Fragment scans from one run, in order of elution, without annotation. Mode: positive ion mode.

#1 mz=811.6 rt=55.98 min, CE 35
VERY STRONG [> 70 %]: m/z 736.6
STRONG [30–70 %]: m/z 680.0
MEDIUM [10–30 %]: m/z 737.5 787.8 802.0
WEAK [≤ 10 %]: m/z 308.3 438.1 439.2 555.4 665.9 666.6 681.0 722.4 723.1 788.5 793.5 801.4

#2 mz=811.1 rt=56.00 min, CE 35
VERY STRONG [> 70 %]: m/z 736.5
STRONG [30–70 %]: m/z 680.1
MEDIUM [10–30 %]: m/z 666.1 681.1 722.6 737.5 788.2 801.8
WEAK [≤ 10 %]: m/z 308.2 438.1 456.2 667.0 682.3 728.1 789.1 793.2 794.1

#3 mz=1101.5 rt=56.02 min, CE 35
VERY STRONG [> 70 %]: m/z 665.3
STRONG [30–70 %]: m/z 1043.4
MEDIUM [10–30 %]: m/z 485.3 647.3 666.3 892.3 1083.5
WEAK [≤ 10 %]: m/z 339.3 391.3 486.2 504.3 514.3 536.2 598.3 607.3 632.4 648.3 745.3 746.3 834.3 859.4 891.4 988.5 1044.6 1084.6

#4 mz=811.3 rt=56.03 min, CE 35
VERY STRONG [> 70 %]: m/z 736.6
MEDIUM [10–30 %]: m/z 679.9 680.6 722.7 737.6 788.6
WEAK [≤ 10 %]: m/z 308.2 438.1 456.4 666.1 681.6 727.7 728.5 787.9 792.8 793.4 794.1 801.8

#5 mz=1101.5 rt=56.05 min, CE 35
VERY STRONG [> 70 %]: m/z 665.3
STRONG [30–70 %]: m/z 1043.4
MEDIUM [10–30 %]: m/z 485.3 647.3 666.3 892.4 1083.5
WEAK [≤ 10 %]: m/z 339.2 372.2 391.3 486.3 504.3 514.3 536.4 598.3 607.3 632.3 648.3 745.3 834.4 859.4 891.7 970.4 988.5 1044.5 1084.6

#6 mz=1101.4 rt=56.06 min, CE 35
VERY STRONG [> 70 %]: m/z 665.3
STRONG [30–70 %]: m/z 666.3 1043.5
MEDIUM [10–30 %]: m/z 486.3 647.4 892.4 1083.6
WEAK [≤ 10 %]: m/z 339.4 391.3 485.3 504.4 514.3 600.4 607.4 608.1 632.3 648.5 745.1 834.3 835.3 859.4 891.1 891.7 893.5 971.4 1044.4 1071.5 1084.7

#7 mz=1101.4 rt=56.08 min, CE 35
VERY STRONG [> 70 %]: m/z 665.2
STRONG [30–70 %]: m/z 1043.4
MEDIUM [10–30 %]: m/z 485.2 486.3 607.2 647.3 666.3 892.3 1083.6
WEAK [≤ 10 %]: m/z 339.2 391.4 504.2 514.2 536.3 598.4 608.4 632.4 648.5 745.4 834.4 859.2 891.3 970.5 971.4 988.3 1044.5 1084.6

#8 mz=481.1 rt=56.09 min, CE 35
VERY STRONG [> 70 %]: m/z 440.0
MEDIUM [10–30 %]: m/z 439.1 441.0 457.6
WEAK [≤ 10 %]: m/z 456.7 458.7

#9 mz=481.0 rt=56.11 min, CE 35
VERY STRONG [> 70 %]: m/z 440.0
MEDIUM [10–30 %]: m/z 438.0 439.2 441.0 457.6
WEAK [≤ 10 %]: m/z 455.6 456.7

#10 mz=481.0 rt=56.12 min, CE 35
VERY STRONG [> 70 %]: m/z 440.0
MEDIUM [10–30 %]: m/z 439.2 441.0 457.5
WEAK [≤ 10 %]: m/z 438.0 456.5 458.7

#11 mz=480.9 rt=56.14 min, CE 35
VERY STRONG [> 70 %]: m/z 440.0
MEDIUM [10–30 %]: m/z 438.0 439.0 441.1 457.5
WEAK [≤ 10 %]: m/z 455.5 456.6

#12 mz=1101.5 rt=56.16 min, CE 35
VERY STRONG [> 70 %]: m/z 665.3
STRONG [30–70 %]: m/z 1043.4
MEDIUM [10–30 %]: m/z 485.3 647.3 666.4 892.3 1083.6
WEAK [≤ 10 %]: m/z 339.2 391.2 486.3 504.2 514.3 536.3 598.4 607.4 632.3 648.4 745.3 834.4 859.3 891.3 970.4 988.4 1044.4 1084.7

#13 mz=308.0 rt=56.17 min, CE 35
VERY STRONG [> 70 %]: m/z 244.1 265.9 280.0
STRONG [30–70 %]: m/z 202.0
MEDIUM [10–30 %]: m/z 209.1 245.2 266.9 281.0
WEAK [≤ 10 %]: m/z 175.0 180.0 203.1 208.1 216.1 223.1 238.1 267.9

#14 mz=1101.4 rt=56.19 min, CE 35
VERY STRONG [> 70 %]: m/z 665.2
MEDIUM [10–30 %]: m/z 647.3 666.2 892.2 1043.5 1083.5 1084.7
WEAK [≤ 10 %]: m/z 339.1 391.4 485.2 486.2 504.3 607.2 608.2 632.4 638.5 648.2 746.3 834.5 842.8 859.6 890.7 970.5 1042.9 1044.6 1073.7

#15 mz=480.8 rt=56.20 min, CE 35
VERY STRONG [> 70 %]: m/z 440.0
STRONG [30–70 %]: m/z 438.0
MEDIUM [10–30 %]: m/z 439.2 441.0 457.5
WEAK [≤ 10 %]: m/z 454.8 455.6 456.6 458.7

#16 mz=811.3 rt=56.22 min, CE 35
VERY STRONG [> 70 %]: m/z 736.4 737.0
STRONG [30–70 %]: m/z 679.8 680.7
MEDIUM [10–30 %]: m/z 437.9 666.0 722.6 788.0 788.9 794.1 801.8
WEAK [≤ 10 %]: m/z 308.2 421.2 439.2 456.3 538.5 555.3 626.4 671.4 684.0 723.7 727.3 728.0 738.0 764.0 790.0 793.3 802.5

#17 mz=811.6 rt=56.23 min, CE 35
VERY STRONG [> 70 %]: m/z 736.6
STRONG [30–70 %]: m/z 680.1
MEDIUM [10–30 %]: m/z 737.4 788.4
WEAK [≤ 10 %]: m/z 308.2 438.0 665.8 666.5 681.1 722.3 723.1 727.7 728.5 738.0 787.7 789.5 792.8 793.5 801.9 802.6

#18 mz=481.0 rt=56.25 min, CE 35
VERY STRONG [> 70 %]: m/z 440.1
STRONG [30–70 %]: m/z 438.2
MEDIUM [10–30 %]: m/z 439.4 457.6
WEAK [≤ 10 %]: m/z 441.0 454.9 455.7 456.8

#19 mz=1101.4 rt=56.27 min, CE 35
VERY STRONG [> 70 %]: m/z 665.3
STRONG [30–70 %]: m/z 1043.4
MEDIUM [10–30 %]: m/z 647.3 666.2 892.3 1044.4 1083.6 1084.7
WEAK [≤ 10 %]: m/z 339.1 357.1 391.3 485.3 486.4 514.4 598.3 607.3 608.5 637.4 648.4 745.5 833.4 834.1 859.2 874.9 893.1 989.7

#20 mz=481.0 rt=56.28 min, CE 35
VERY STRONG [> 70 %]: m/z 440.0
STRONG [30–70 %]: m/z 438.0
MEDIUM [10–30 %]: m/z 439.2 441.0 457.5
WEAK [≤ 10 %]: m/z 455.5 456.6

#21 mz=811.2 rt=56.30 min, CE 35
VERY STRONG [> 70 %]: m/z 736.6
MEDIUM [10–30 %]: m/z 438.0 679.8 680.4 737.4 787.8
WEAK [≤ 10 %]: m/z 308.4 456.3 538.3 666.0 681.5 722.6 723.5 727.7 728.6 788.6 792.8 793.4 801.7 802.5

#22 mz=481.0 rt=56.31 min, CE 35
VERY STRONG [> 70 %]: m/z 440.0
MEDIUM [10–30 %]: m/z 439.2 441.1 457.6
WEAK [≤ 10 %]: m/z 456.8 458.6

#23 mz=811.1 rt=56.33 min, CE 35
VERY STRONG [> 70 %]: m/z 736.6
STRONG [30–70 %]: m/z 680.1
MEDIUM [10–30 %]: m/z 737.5 788.1
WEAK [≤ 10 %]: m/z 308.1 438.1 439.2 538.3 555.3 666.0 666.8 681.1 682.0 722.5 723.2 727.8 728.5 788.9 793.2 794.2 801.7

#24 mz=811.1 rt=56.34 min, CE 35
VERY STRONG [> 70 %]: m/z 736.6
MEDIUM [10–30 %]: m/z 679.8 680.5 722.6 737.5 788.1
WEAK [≤ 10 %]: m/z 308.2 421.2 438.0 665.7 666.4 681.5 723.6 728.6 789.1 792.9 793.6 801.7 802.7

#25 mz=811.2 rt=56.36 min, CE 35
VERY STRONG [> 70 %]: m/z 736.3 737.0
STRONG [30–70 %]: m/z 679.8 680.5 788.0
MEDIUM [10–30 %]: m/z 666.0 722.7 737.9 789.0 801.8
WEAK [≤ 10 %]: m/z 308.2 399.2 438.1 439.2 456.4 538.3 609.3 626.3 667.0 671.4 681.4 691.7 723.6 728.0 793.2 794.0

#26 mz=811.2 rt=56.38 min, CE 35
VERY STRONG [> 70 %]: m/z 736.6
MEDIUM [10–30 %]: m/z 666.1 679.8 680.6 737.5 788.6
WEAK [≤ 10 %]: m/z 438.0 456.2 681.6 722.4 723.0 727.8 728.5 787.8 789.6 793.2 794.0 801.8

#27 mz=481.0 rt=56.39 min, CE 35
VERY STRONG [> 70 %]: m/z 440.0
MEDIUM [10–30 %]: m/z 441.1 457.7
WEAK [≤ 10 %]: m/z 438.0 439.0 456.8 458.7

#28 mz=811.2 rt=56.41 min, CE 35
VERY STRONG [> 70 %]: m/z 736.6
STRONG [30–70 %]: m/z 680.0
MEDIUM [10–30 %]: m/z 737.6 788.1
WEAK [≤ 10 %]: m/z 438.0 456.3 666.1 680.9 722.7 723.5 728.0 763.9 789.1 792.9 793.7 801.8

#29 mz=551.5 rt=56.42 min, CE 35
VERY STRONG [> 70 %]: m/z 324.2
STRONG [30–70 %]: m/z 495.0
MEDIUM [10–30 %]: m/z 325.2 438.3
WEAK [≤ 10 %]: m/z 183.1 185.2 210.1 211.2 243.1 389.9 412.2 422.2 437.4 468.6 470.2 485.4 486.3 496.0 499.9 536.2 542.4

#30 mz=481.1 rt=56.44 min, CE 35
VERY STRONG [> 70 %]: m/z 440.1
MEDIUM [10–30 %]: m/z 438.1 439.4 441.0 457.6
WEAK [≤ 10 %]: m/z 455.6 456.8

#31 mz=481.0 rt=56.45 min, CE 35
VERY STRONG [> 70 %]: m/z 440.0
MEDIUM [10–30 %]: m/z 439.0 441.0 457.6
WEAK [≤ 10 %]: m/z 438.0 456.7 458.6

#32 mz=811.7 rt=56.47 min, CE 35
VERY STRONG [> 70 %]: m/z 736.6
STRONG [30–70 %]: m/z 679.9
MEDIUM [10–30 %]: m/z 737.5 788.5 801.9
WEAK [≤ 10 %]: m/z 308.5 344.0 437.9 439.2 455.5 538.2 665.8 666.6 680.9 722.4 723.3 727.6 787.8 793.2 801.3

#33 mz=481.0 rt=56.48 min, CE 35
VERY STRONG [> 70 %]: m/z 440.0
MEDIUM [10–30 %]: m/z 439.2 441.1 457.5
WEAK [≤ 10 %]: m/z 456.5 458.6

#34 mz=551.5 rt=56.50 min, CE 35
VERY STRONG [> 70 %]: m/z 324.3
MEDIUM [10–30 %]: m/z 210.2 325.2 438.1 494.8 495.5
WEAK [≤ 10 %]: m/z 180.2 183.2 185.1 211.2 243.1 389.8 390.4 412.3 437.3 438.7 446.2 461.9 468.8 470.1 471.1 485.5 486.4 500.1 536.3 542.5

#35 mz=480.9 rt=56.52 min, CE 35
VERY STRONG [> 70 %]: m/z 440.0
STRONG [30–70 %]: m/z 438.1
MEDIUM [10–30 %]: m/z 439.2 441.0 457.6
WEAK [≤ 10 %]: m/z 455.6 456.9 458.6

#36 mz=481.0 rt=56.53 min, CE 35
VERY STRONG [> 70 %]: m/z 440.0
MEDIUM [10–30 %]: m/z 439.2 441.1 457.6
WEAK [≤ 10 %]: m/z 438.1 456.7 458.8

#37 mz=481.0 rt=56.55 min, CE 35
VERY STRONG [> 70 %]: m/z 440.0
STRONG [30–70 %]: m/z 438.1
MEDIUM [10–30 %]: m/z 439.1 441.0
WEAK [≤ 10 %]: m/z 455.6 456.8 457.6

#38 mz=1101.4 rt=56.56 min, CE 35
VERY STRONG [> 70 %]: m/z 665.3
STRONG [30–70 %]: m/z 1043.4
MEDIUM [10–30 %]: m/z 485.2 486.3 647.3 666.3 892.3 1083.5
WEAK [≤ 10 %]: m/z 339.2 391.4 504.3 514.2 536.2 607.3 608.4 632.4 648.4 745.4 834.3 859.3 874.4 875.4 891.3 971.5 988.4 989.6 1044.5 1084.5

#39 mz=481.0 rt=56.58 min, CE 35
VERY STRONG [> 70 %]: m/z 440.0
STRONG [30–70 %]: m/z 438.0
MEDIUM [10–30 %]: m/z 439.2 441.0 457.6
WEAK [≤ 10 %]: m/z 455.7 456.8

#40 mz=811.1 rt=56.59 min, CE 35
VERY STRONG [> 70 %]: m/z 736.8
STRONG [30–70 %]: m/z 680.2
WEAK [≤ 10 %]: m/z 438.0 665.9 666.6 681.2 722.4 723.1 727.8 738.0 787.9 788.6 793.2 794.0 802.0

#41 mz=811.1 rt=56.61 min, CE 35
VERY STRONG [> 70 %]: m/z 736.3 737.1
STRONG [30–70 %]: m/z 679.9 680.5 788.1
MEDIUM [10–30 %]: m/z 438.1 666.1 722.8 793.3
WEAK [≤ 10 %]: m/z 308.2 421.3 439.2 456.2 538.4 617.2 626.5 671.3 681.4 727.7 728.3 737.9 789.3 794.2 795.1 801.6 802.6

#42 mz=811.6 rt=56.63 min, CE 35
VERY STRONG [> 70 %]: m/z 736.4 737.0
STRONG [30–70 %]: m/z 680.1
MEDIUM [10–30 %]: m/z 665.9 681.0 738.1 788.2 801.8
WEAK [≤ 10 %]: m/z 308.1 399.3 438.1 455.6 456.4 532.2 609.2 626.5 657.7 666.7 682.3 687.3 691.0 722.9 723.5 728.5 789.2 792.8 793.5 802.8

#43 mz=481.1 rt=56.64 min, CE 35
VERY STRONG [> 70 %]: m/z 440.0
MEDIUM [10–30 %]: m/z 439.2 441.0 457.6
WEAK [≤ 10 %]: m/z 438.0 456.8

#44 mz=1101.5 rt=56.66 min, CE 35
VERY STRONG [> 70 %]: m/z 665.3
STRONG [30–70 %]: m/z 1043.4
MEDIUM [10–30 %]: m/z 486.2 607.2 647.2 666.3 892.3 1083.5 1084.6
WEAK [≤ 10 %]: m/z 339.2 391.3 485.2 504.4 514.3 536.1 598.1 632.4 648.3 745.3 833.6 834.5 842.3 859.4 891.5 893.4 970.5 988.5 1044.5

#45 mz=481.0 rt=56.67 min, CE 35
VERY STRONG [> 70 %]: m/z 440.0
MEDIUM [10–30 %]: m/z 439.0 441.0 457.6
WEAK [≤ 10 %]: m/z 438.3 456.8

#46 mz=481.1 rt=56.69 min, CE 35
VERY STRONG [> 70 %]: m/z 440.0
MEDIUM [10–30 %]: m/z 439.2 441.0 457.5
WEAK [≤ 10 %]: m/z 456.5

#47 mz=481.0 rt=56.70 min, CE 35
VERY STRONG [> 70 %]: m/z 440.0
MEDIUM [10–30 %]: m/z 439.0 441.1 457.6
WEAK [≤ 10 %]: m/z 438.0 456.8 458.7

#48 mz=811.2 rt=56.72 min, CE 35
VERY STRONG [> 70 %]: m/z 736.6
STRONG [30–70 %]: m/z 680.0
MEDIUM [10–30 %]: m/z 665.9 681.1 737.5 788.1
WEAK [≤ 10 %]: m/z 308.2 438.0 456.1 538.2 666.9 722.4 723.1 727.7 728.4 789.0 793.2 794.2 801.7

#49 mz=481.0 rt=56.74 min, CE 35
VERY STRONG [> 70 %]: m/z 440.0
MEDIUM [10–30 %]: m/z 438.0 439.0 441.1 457.5
WEAK [≤ 10 %]: m/z 455.5 456.6 458.6

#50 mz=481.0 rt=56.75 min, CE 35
VERY STRONG [> 70 %]: m/z 440.0
MEDIUM [10–30 %]: m/z 439.2 441.1 457.6
WEAK [≤ 10 %]: m/z 437.9 457.0

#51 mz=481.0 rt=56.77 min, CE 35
VERY STRONG [> 70 %]: m/z 440.1
STRONG [30–70 %]: m/z 438.1
MEDIUM [10–30 %]: m/z 439.3 457.6
WEAK [≤ 10 %]: m/z 441.0 455.7 456.8

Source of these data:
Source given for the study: Lotus japonicus
MS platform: LTQ-FT (Thermo Fisher Scientific)
Sample: ecotype: B-129; tissue: leaf; organism: Lotus japonicus
Data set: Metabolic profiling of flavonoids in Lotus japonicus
